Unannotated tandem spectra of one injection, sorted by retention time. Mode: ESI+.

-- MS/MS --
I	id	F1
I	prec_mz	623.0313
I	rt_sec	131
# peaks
269.939   35
287.947   42
289.945   72
290.923   42
331.952   117
333.949   38
351.961   72
353.955   48
393.971   211
395.969   37
413.977   158
415.973   152
455.988   189
457.984   55
475.995   215
477.987   384
478.978   50
539.877   45
540.005   999
541.009   138
558.014   314
623.032   956

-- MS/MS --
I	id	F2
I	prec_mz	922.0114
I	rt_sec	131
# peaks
437.188   40
922.010   999

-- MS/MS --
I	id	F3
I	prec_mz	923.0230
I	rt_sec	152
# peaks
300.905   50
301.017   135
301.068   999
301.146   57
302.017   52
302.076   104
303.053   59
575.060   47
601.070   50
789.880   50
842.232   52
923.010   155

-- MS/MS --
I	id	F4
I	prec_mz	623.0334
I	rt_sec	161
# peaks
287.947   62
289.945   82
291.944   63
329.961   57
331.952   119
333.947   54
351.960   95
353.951   60
373.962   64
393.970   233
413.977   159
415.967   159
455.989   200
457.985   71
475.990   233
477.990   406
478.986   68
540.006   999
541.006   156
558.017   278
559.017   53
623.031   967

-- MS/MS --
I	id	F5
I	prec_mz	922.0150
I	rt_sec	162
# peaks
301.072   393
302.047   43
319.084   65
604.061   47
644.015   64
702.217   45
788.999   46
922.006   999

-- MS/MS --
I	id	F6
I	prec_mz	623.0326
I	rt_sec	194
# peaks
269.935   42
287.949   56
289.940   73
291.940   65
331.955   145
333.950   41
351.964   81
353.954   46
373.953   53
393.972   176
413.978   138
415.973   165
455.989   221
457.986   67
475.991   295
477.989   422
478.989   63
540.007   999
541.007   136
558.019   351
559.021   57
623.032   879

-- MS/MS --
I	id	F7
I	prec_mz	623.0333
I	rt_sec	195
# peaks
287.948   55
289.945   83
290.927   64
329.954   45
331.953   114
351.957   99
353.953   66
373.963   47
393.971   253
395.964   46
413.977   140
415.974   169
416.961   46
455.987   230
457.976   63
475.994   231
477.989   494
540.007   996
541.007   133
558.014   343
559.022   56
623.032   999

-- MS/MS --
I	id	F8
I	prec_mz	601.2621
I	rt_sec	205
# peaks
126.027   49
197.131   67
204.074   26
215.145   26
223.114   22
244.097   54
280.101   23
438.254   26
440.223   39
458.235   150
459.231   79
476.245   422
477.250   167
478.208   28
478.254   26
480.283   32
583.179   32
583.256   104
584.173   25
584.259   62
585.219   30
601.260   999

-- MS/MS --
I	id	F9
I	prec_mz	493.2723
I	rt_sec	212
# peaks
96.085   147
126.018   151
136.116   147
143.082   99
183.117   154
195.118   92
197.134   270
208.052   110
208.068   165
209.126   85
215.143   159
251.168   84
275.179   85
293.191   84
315.208   84
350.249   588
351.251   134
368.259   261
369.257   146
475.257   463
476.261   97
493.272   999

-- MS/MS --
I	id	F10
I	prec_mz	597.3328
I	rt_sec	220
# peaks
138.066   140
140.081   999
141.087   130
187.150   76
209.133   138
227.146   89
279.213   225
280.214   67
297.221   427
298.221   95
315.230   116
418.295   75
422.234   179
436.294   533
437.293   158
454.309   252
472.277   66
472.313   123
561.307   215
572.242   119
573.263   67
579.299   177

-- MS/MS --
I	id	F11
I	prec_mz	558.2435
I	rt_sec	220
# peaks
111.067   40
123.080   50
148.009   59
169.107   58
189.001   40
195.122   49
202.101   41
220.068   45
233.063   40
283.173   40
322.047   60
324.077   68
430.667   41
556.232   113
558.247   999

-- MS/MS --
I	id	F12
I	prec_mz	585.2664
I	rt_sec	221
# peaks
126.020   11
143.090   10
157.105   10
175.147   19
190.053   10
199.151   13
204.069   9
208.062   10
217.161   33
218.080   10
218.169   11
244.097   40
295.204   13
336.158   10
342.155   15
442.245   9
460.142   21
460.250   371
461.250   115
462.221   18
462.254   44
585.264   999

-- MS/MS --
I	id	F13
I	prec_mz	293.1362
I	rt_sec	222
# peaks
95.088   62
107.089   56
108.010   128
109.102   112
115.961   71
119.082   56
126.024   999
128.001   50
128.025   49
133.107   89
165.133   44
173.131   62
183.120   50
190.061   97
202.088   49
204.072   99
206.070   44
227.071   52
228.047   54
244.076   88
244.100   207
293.140   87

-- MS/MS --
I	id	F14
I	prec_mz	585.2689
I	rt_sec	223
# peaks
143.096   55
178.054   90
199.146   77
211.073   58
217.151   71
245.097   54
297.026   51
369.203   52
371.251   57
459.257   71
460.245   407
461.248   74
461.280   86
486.242   53
583.272   71
583.307   58
585.261   999

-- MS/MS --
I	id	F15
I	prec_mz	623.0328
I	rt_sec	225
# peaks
125.993   46
269.934   51
287.947   49
289.942   57
290.928   46
331.956   103
349.965   48
351.959   84
353.957   61
393.969   193
413.976   159
415.974   121
455.989   166
457.984   74
475.994   228
477.986   331
478.989   52
540.008   999
541.009   102
558.017   301
559.020   45
623.032   886

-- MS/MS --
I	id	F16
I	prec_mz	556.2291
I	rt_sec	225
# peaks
114.073   17
126.026   22
148.009   73
184.030   17
223.078   17
235.111   20
322.080   16
335.241   20
336.079   15
337.061   16
387.111   17
393.226   17
478.262   18
501.223   21
517.072   15
519.194   18
521.227   18
537.237   18
538.214   51
554.227   39
556.231   999

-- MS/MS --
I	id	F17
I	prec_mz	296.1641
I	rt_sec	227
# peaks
114.066   999
126.024   408
128.021   60
173.106   61
180.085   58
183.117   71
195.092   55
196.115   57
199.996   69
201.160   77
208.065   70
212.148   77
213.167   56
223.135   55
226.139   55
229.161   145
235.155   55
239.125   81
247.121   54
293.185   59

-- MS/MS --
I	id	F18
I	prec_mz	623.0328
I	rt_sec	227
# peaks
114.068   260
125.994   43
289.943   69
290.928   41
291.937   41
331.955   129
351.961   72
353.956   43
393.967   216
395.961   42
413.976   135
415.972   144
455.989   197
457.980   53
475.992   221
477.989   405
478.988   54
540.007   999
541.013   125
558.018   302
559.020   42
623.032   871

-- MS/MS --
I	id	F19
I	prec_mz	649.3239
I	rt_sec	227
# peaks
114.065   86
136.050   149
393.242   116
411.250   410
412.241   145
482.216   69
500.201   63
500.253   84
501.228   62
506.303   239
507.298   110
518.263   115
519.282   80
524.310   555
525.301   141
536.265   326
537.276   135
538.252   52
613.305   62
631.318   145
632.311   64
649.328   999

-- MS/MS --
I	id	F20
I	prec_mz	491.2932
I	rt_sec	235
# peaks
110.096   19
125.990   11
126.027   40
147.119   12
149.118   16
150.126   38
151.131   13
189.162   20
198.130   13
199.101   12
199.148   18
208.064   29
217.160   31
342.166   16
343.178   11
365.290   42
366.187   14
366.278   420
367.282   90
368.275   18
383.302   11
491.294   999

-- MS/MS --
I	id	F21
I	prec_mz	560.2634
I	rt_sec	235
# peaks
126.022   23
170.099   17
305.211   18
337.246   25
406.096   16
434.252   23
435.273   27
436.280   22
536.235   22
540.201   24
541.290   56
544.291   22
557.236   33
558.157   31
558.238   56
560.266   999

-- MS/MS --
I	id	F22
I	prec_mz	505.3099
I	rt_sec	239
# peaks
125.994   35
126.026   50
131.051   36
148.005   56
163.129   41
163.153   36
175.150   38
226.995   36
294.204   38
379.306   65
380.240   103
380.292   436
381.297   104
409.164   45
503.266   57
505.305   999

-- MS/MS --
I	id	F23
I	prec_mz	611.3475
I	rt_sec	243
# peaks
114.067   999
132.077   50
430.279   155
431.297   33
448.293   543
449.247   37
449.293   203
450.298   41
466.299   118
484.272   30
484.321   78
485.294   36
485.320   39
486.323   34
552.222   52
568.222   33
570.236   38
573.312   83
575.299   36
591.312   66
609.342   80
611.351   54

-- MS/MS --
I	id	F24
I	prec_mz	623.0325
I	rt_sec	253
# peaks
269.939   40
287.951   40
289.942   77
290.927   44
329.959   44
331.952   118
333.948   41
351.960   94
373.966   55
393.971   230
395.965   46
413.977   140
415.973   139
455.988   187
457.985   66
475.992   243
477.990   380
478.984   44
540.005   999
541.008   138
558.017   325
623.031   980

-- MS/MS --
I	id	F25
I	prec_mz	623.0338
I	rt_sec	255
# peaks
269.937   45
289.945   74
290.928   43
291.941   44
329.958   42
331.951   108
333.952   48
351.960   93
353.954   55
373.965   44
393.971   237
413.978   149
415.972   149
455.987   217
457.982   56
475.993   231
477.989   416
478.988   49
540.005   999
541.009   122
558.018   366
623.032   967

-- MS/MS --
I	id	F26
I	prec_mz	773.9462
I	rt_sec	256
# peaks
126.024   17
208.066   15
319.243   28
337.251   177
338.252   40
352.157   15
462.266   999
463.269   301
464.268   89
465.278   15
476.246   11
480.276   427
481.281   127
482.280   45
498.287   265
499.292   78
500.289   21
516.300   102
517.294   25
520.271   11
538.278   34
539.283   12

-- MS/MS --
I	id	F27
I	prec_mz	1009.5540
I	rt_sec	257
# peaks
209.133   33
319.241   31
333.217   40
337.252   200
338.256   51
351.229   50
462.267   999
463.272   263
464.266   97
476.248   223
477.245   64
478.250   33
480.276   358
481.280   93
482.287   35
494.259   170
495.260   70
496.259   31
498.286   145
499.290   51
500.287   26
516.301   64

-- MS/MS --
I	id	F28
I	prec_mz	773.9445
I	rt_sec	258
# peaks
208.064   17
209.131   18
319.237   33
337.252   205
338.257   43
462.265   999
463.268   298
464.267   89
465.265   23
476.249   17
480.276   473
481.281   150
482.276   42
498.288   269
499.294   77
500.290   31
502.256   16
516.301   82
517.302   28
520.273   18
538.278   107
539.282   22

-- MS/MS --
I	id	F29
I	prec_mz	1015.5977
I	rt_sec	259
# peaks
208.062   14
319.243   28
337.201   17
337.252   156
338.255   45
460.247   18
462.266   999
463.270   309
464.277   144
465.280   33
478.260   51
480.277   401
481.279   116
482.284   34
486.273   13
496.274   18
498.287   190
499.290   56
500.289   21
516.298   71
517.303   29
538.281   19

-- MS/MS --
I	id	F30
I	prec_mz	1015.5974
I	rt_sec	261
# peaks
337.254   202
338.255   34
460.249   42
462.264   999
463.272   304
464.274   232
465.281   61
476.247   32
478.262   105
480.277   428
481.278   139
482.289   48
486.260   53
498.287   205
499.291   82
504.277   40
514.283   36
516.238   47
516.266   47
516.305   74
518.261   31
538.276   36

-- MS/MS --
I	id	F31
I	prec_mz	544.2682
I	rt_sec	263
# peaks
126.026   21
148.003   28
231.144   29
257.172   18
305.195   18
339.269   25
396.211   20
445.703   18
519.231   20
529.239   22
534.211   18
536.199   21
536.242   28
542.252   999
544.266   523

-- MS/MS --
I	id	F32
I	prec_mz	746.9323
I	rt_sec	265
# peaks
126.022   163
319.238   24
337.249   104
338.255   24
355.260   137
356.270   35
462.259   148
463.258   25
463.292   22
464.277   89
476.247   25
480.152   28
480.277   999
481.196   30
481.281   320
482.276   162
483.292   20
496.260   24
498.286   280
499.292   103
500.281   24
542.253   26

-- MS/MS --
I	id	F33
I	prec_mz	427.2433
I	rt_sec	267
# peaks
127.061   54
145.080   45
155.061   45
160.099   51
173.133   52
193.127   49
202.100   64
203.145   49
213.170   99
259.213   53
261.199   66
355.210   64
355.271   148
356.274   48
373.254   98
374.270   56
427.243   999

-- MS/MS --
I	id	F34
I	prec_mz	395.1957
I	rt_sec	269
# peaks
98.063   35
103.056   153
104.060   50
119.082   34
127.084   25
129.101   101
131.015   87
131.050   999
132.052   103
133.106   32
149.139   23
154.993   21
159.110   43
185.127   21
193.125   25
201.159   23
202.125   27
214.118   111
229.140   25
277.150   22

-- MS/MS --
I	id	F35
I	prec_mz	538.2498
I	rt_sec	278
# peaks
148.003   35
171.117   18
178.053   17
183.118   25
199.150   22
245.102   19
337.233   20
441.288   18
502.159   22
502.247   44
503.231   20
518.229   24
520.239   210
521.177   19
521.228   49
524.252   42
536.081   26
536.237   638
538.248   999

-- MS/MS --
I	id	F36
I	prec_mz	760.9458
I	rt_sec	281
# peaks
148.006   51
201.166   40
208.066   30
464.282   999
465.283   324
466.276   88
482.228   28
482.294   110
483.297   39
484.292   27
486.263   278
487.272   89
488.266   41
504.274   244
505.253   64
505.281   61
520.267   70
522.186   48
522.287   560
523.201   39
523.286   153
524.285   50

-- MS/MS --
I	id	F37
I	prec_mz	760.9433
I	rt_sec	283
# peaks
215.176   50
462.248   48
462.282   90
464.279   999
465.237   76
465.280   298
466.288   78
482.287   115
483.304   43
486.269   261
487.259   101
500.302   47
504.274   285
505.249   55
506.260   42
520.231   53
520.271   139
521.274   58
522.285   550
523.234   74
523.282   120
524.262   60

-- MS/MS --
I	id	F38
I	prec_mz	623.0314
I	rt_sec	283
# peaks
125.991   46
287.948   47
289.941   85
290.926   49
331.951   143
351.960   91
353.951   56
373.963   53
393.969   223
395.969   45
413.978   138
415.973   143
455.988   180
457.982   78
475.994   219
477.990   394
494.006   48
540.005   999
541.007   97
558.016   352
559.021   51
623.032   888

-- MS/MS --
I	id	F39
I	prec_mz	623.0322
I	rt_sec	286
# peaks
269.939   44
287.949   55
289.940   59
290.929   41
309.957   41
311.943   43
331.953   121
351.959   89
353.955   43
373.967   40
393.968   203
395.966   39
413.975   141
415.971   114
455.987   173
457.980   54
475.995   204
477.987   350
540.007   999
541.009   109
558.016   335
623.034   991

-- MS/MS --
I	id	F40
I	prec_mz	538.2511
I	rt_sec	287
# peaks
148.005   28
159.105   14
201.165   15
395.262   16
400.347   17
411.222   25
437.292   17
443.306   28
461.309   14
476.172   14
486.270   21
500.216   15
502.215   105
503.187   18
503.221   44
518.221   24
520.147   20
520.246   236
521.235   32
522.241   19
536.228   68
538.251   999

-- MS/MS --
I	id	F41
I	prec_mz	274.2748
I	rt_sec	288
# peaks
106.090   108
119.090   57
131.084   67
133.104   45
149.124   48
212.241   59
216.077   69
230.239   81
244.001   53
256.264   115
257.268   63
272.280   56
274.277   999

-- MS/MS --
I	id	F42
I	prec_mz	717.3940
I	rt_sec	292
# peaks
126.023   35
175.115   11
208.066   16
211.148   10
229.159   10
302.143   10
335.237   94
336.239   31
342.172   27
353.245   178
354.208   10
354.251   46
460.250   91
461.251   32
478.261   999
479.263   326
480.262   94
481.265   17

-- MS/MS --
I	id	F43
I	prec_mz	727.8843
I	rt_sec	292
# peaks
126.023   28
148.005   101
208.062   25
335.237   110
336.241   28
342.168   43
353.248   185
354.249   67
460.248   81
461.258   36
464.286   78
465.285   24
478.159   30
478.262   893
479.265   304
480.260   106
481.253   24
500.093   21
500.243   999
501.248   284
502.237   76
503.240   29

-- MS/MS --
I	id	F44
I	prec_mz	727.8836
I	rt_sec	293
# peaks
126.025   42
148.004   136
175.116   26
208.069   36
217.158   50
317.216   31
335.230   149
336.246   29
342.178   50
353.247   289
354.249   45
374.180   24
460.255   114
464.283   88
465.285   37
478.261   863
479.265   361
480.262   110
481.257   41
500.244   999
501.245   340
502.252   93

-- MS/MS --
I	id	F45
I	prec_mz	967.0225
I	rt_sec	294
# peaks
353.240   45
354.241   14
460.232   14
464.234   16
464.264   16
464.301   15
465.297   23
478.062   18
478.262   999
479.156   16
479.264   282
480.260   118
481.269   34
483.275   17
500.240   417
501.199   49
501.252   129
502.247   36
503.247   17
504.270   16
504.325   22
505.302   16

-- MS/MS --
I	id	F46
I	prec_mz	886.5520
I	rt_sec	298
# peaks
126.024   69
147.114   30
161.104   29
225.150   18
307.200   20
335.146   19
335.237   106
336.219   20
342.167   68
343.166   21
353.242   166
354.257   84
355.270   41
460.249   153
461.189   21
461.262   18
462.258   21
478.114   20
478.261   999
479.267   327
480.259   102
522.241   29

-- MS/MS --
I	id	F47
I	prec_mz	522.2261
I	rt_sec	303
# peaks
109.106   22
147.974   32
148.005   238
151.109   21
201.167   25
260.221   20
286.085   22
351.299   22
361.249   30
370.211   20
395.254   21
427.284   26
484.226   22
486.202   26
486.266   81
487.270   29
501.149   21
502.227   24
502.267   20
505.254   24
522.227   999

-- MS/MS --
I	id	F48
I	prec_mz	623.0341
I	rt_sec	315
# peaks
245.935   53
269.937   68
288.930   52
289.944   103
290.922   67
331.947   150
333.950   64
351.959   101
353.959   71
393.969   245
413.977   161
415.972   203
455.994   261
457.987   59
475.994   244
477.989   427
478.988   57
494.012   51
540.006   999
541.014   122
558.018   379
623.034   973

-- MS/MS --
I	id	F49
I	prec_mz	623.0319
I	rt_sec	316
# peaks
287.943   60
289.946   98
291.943   53
309.944   56
311.946   67
331.955   144
351.960   115
353.952   63
373.967   51
393.972   238
395.965   57
413.975   119
415.973   179
455.990   200
457.986   55
475.994   215
477.989   423
540.006   966
541.016   106
558.017   379
559.016   56
623.033   999

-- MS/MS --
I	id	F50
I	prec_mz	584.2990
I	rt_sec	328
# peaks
126.032   8
142.938   12
190.909   8
274.071   8
476.001   12
487.034   8
528.291   8
557.943   9
563.302   16
565.254   8
566.269   15
578.283   11
581.219   8
581.305   18
582.297   15
584.298   999

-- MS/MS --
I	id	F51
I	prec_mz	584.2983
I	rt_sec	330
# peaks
140.081   25
142.937   33
213.160   27
303.202   29
369.195   24
522.238   34
528.261   31
557.984   33
566.279   27
578.290   24
582.279   81
584.300   999

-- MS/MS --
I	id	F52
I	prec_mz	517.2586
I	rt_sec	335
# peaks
120.957   42
121.103   51
131.071   34
149.131   47
171.116   48
173.101   48
208.066   59
209.135   51
227.142   65
241.196   66
337.253   56
338.255   36
379.305   42
401.273   103
419.293   198
420.303   52
437.200   40
437.302   999
438.294   360
453.318   35
462.250   48
478.321   60

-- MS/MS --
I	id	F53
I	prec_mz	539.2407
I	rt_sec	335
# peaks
109.098   24
131.092   17
142.940   999
144.934   64
148.005   23
149.142   34
157.110   20
160.953   33
177.164   21
201.163   18
216.160   18
227.173   22
241.182   17
253.186   17
271.212   21
362.382   18
380.303   17
459.352   25
460.324   20
484.227   19
504.313   22
539.239   966

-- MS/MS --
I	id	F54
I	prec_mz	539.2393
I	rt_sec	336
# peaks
142.902   42
142.940   999
143.083   40
143.938   46
148.003   54
185.133   35
213.165   53
214.164   50
272.204   37
282.215   36
380.295   42
395.260   55
441.350   41
457.338   53
459.339   72
504.312   83
539.243   927

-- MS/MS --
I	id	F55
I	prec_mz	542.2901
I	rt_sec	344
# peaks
97.101   14
148.005   999
149.008   32
150.004   32
166.014   12
184.069   20
395.298   24
406.198   13
416.134   12
416.293   224
417.144   14
417.276   393
418.277   77
419.268   15
434.294   12
435.246   14
435.294   25
458.318   13
460.314   19
524.259   23
539.247   19
542.289   439

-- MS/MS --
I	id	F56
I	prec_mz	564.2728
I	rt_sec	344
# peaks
148.004   13
417.268   7
542.287   11
564.271   999

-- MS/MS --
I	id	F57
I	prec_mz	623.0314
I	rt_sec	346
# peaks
125.992   69
204.972   53
287.951   63
289.945   102
331.952   135
351.961   116
353.955   71
373.969   95
393.968   234
413.976   182
415.972   169
455.990   180
457.981   85
475.991   215
477.988   396
478.980   50
540.007   999
541.010   125
558.018   424
564.271   333
565.276   147
623.030   903

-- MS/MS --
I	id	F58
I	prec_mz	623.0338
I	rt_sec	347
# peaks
289.947   52
291.946   50
329.960   75
331.952   164
351.960   95
373.967   59
393.969   263
395.964   118
411.979   51
413.974   140
415.972   142
455.986   218
457.987   64
475.993   302
477.989   388
478.979   54
540.005   999
541.007   105
558.019   438
564.266   221
565.268   53
623.030   860

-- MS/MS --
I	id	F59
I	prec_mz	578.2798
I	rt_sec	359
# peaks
250.968   999
336.062   915
339.173   806

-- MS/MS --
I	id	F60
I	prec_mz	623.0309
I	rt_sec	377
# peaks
248.980   48
269.935   61
287.940   53
289.944   65
290.926   59
331.952   128
351.963   100
352.947   57
353.957   57
393.971   265
395.958   47
413.977   129
415.970   211
455.989   152
457.977   82
475.990   238
477.987   349
478.994   74
540.006   999
541.006   131
558.013   367
623.033   938

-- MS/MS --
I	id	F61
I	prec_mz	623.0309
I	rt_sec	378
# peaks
204.974   69
245.941   58
247.934   57
289.946   76
290.923   58
311.943   56
331.955   139
333.953   60
351.955   112
353.956   60
393.971   268
413.974   142
415.970   144
455.984   212
457.981   113
475.991   289
477.992   414
540.007   999
541.017   133
558.014   275
559.024   51
623.032   757

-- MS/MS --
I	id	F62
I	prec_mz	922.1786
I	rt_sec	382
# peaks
181.041   33
246.064   28
274.129   29
284.326   33
301.141   999
302.151   166
319.164   29
398.888   29
644.039   28

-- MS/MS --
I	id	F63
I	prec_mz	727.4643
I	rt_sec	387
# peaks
135.005   75
184.070   81
226.948   39
319.167   46
727.462   999

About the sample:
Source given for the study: animalia
Acquired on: maXis
Preparation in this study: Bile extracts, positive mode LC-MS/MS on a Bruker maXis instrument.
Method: positive mode LC-MS/MS, maXis
Material: bile
Dataset: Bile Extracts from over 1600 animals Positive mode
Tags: Bile Acids, Animals, Bile Salts
